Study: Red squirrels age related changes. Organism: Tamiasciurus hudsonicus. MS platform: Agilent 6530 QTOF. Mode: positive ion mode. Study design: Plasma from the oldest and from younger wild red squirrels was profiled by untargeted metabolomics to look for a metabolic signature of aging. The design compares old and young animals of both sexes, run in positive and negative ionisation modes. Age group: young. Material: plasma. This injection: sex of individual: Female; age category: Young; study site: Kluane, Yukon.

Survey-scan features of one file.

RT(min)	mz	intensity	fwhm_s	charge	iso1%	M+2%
18.45	614.182	2.0e4	6	1	40	-
18.45	684.165	2.3e4	5	1	43	11
18.46	674.137	1.9e4	6	1	42	40
18.52	554.247	3.0e4	10	1	33	-
18.53	538.282	6.8e4	8	1	29	11
18.53	480.279	6.0e4	9	1	29	9
18.53	462.268	2.6e4	9	1	31	10
18.54	498.290	1.1e5	8	1	28	9
18.60	437.196	1.1e5	5	1	29	5
18.60	415.213	9.8e4	5	1	26	5
18.60	432.239	4.5e4	5	1	28	6
18.75	211.112	5.4e4	5	1	16	-
18.90	198.186	5.1e4	5	1	15	2
18.90	220.168	2.9e4	5	-	-	-
18.95	125.987	9.4e4	315	-	-	-
18.95	84.960	3.3e4	314	-	-	-
19.18	84.960	3.3e4	12	-	-	-
19.21	125.987	9.5e4	12	-	-	-
19.22	141.959	4.1e4	12	-	-	-
19.28	249.129	3.6e5	3	1	15	2
19.28	191.126	1.6e5	3	1	15	1
19.28	223.152	1.0e5	3	1	15	-
19.28	135.066	7.6e4	3	1	11	1
19.28	311.101	2.5e4	3	1	20	-
19.28	144.534	2.0e4	3	1	3	-
19.29	209.137	1.2e5	3	1	15	2
19.29	153.075	5.8e4	3	1	12	-
19.29	244.173	2.9e4	3	1	15	-
19.29	246.121	2.0e4	3	2	34	-
19.44	141.959	4.1e4	148	-	-	-
19.47	299.201	3.8e4	4	1	22	4
19.57	512.336	2.0e4	5	1	30	8
19.69	445.332	8.0e4	5	1	30	5
19.69	503.335	5.7e4	5	1	31	6
19.77	331.189	3.8e4	5	1	20	-
19.77	291.196	1.8e4	5	1	20	-
19.86	235.170	2.1e4	5	1	18	-
20.03	481.354	6.2e5	5	1	30	6
20.03	503.336	2.4e5	5	1	31	6
20.03	983.680	1.5e5	4	1	62	21
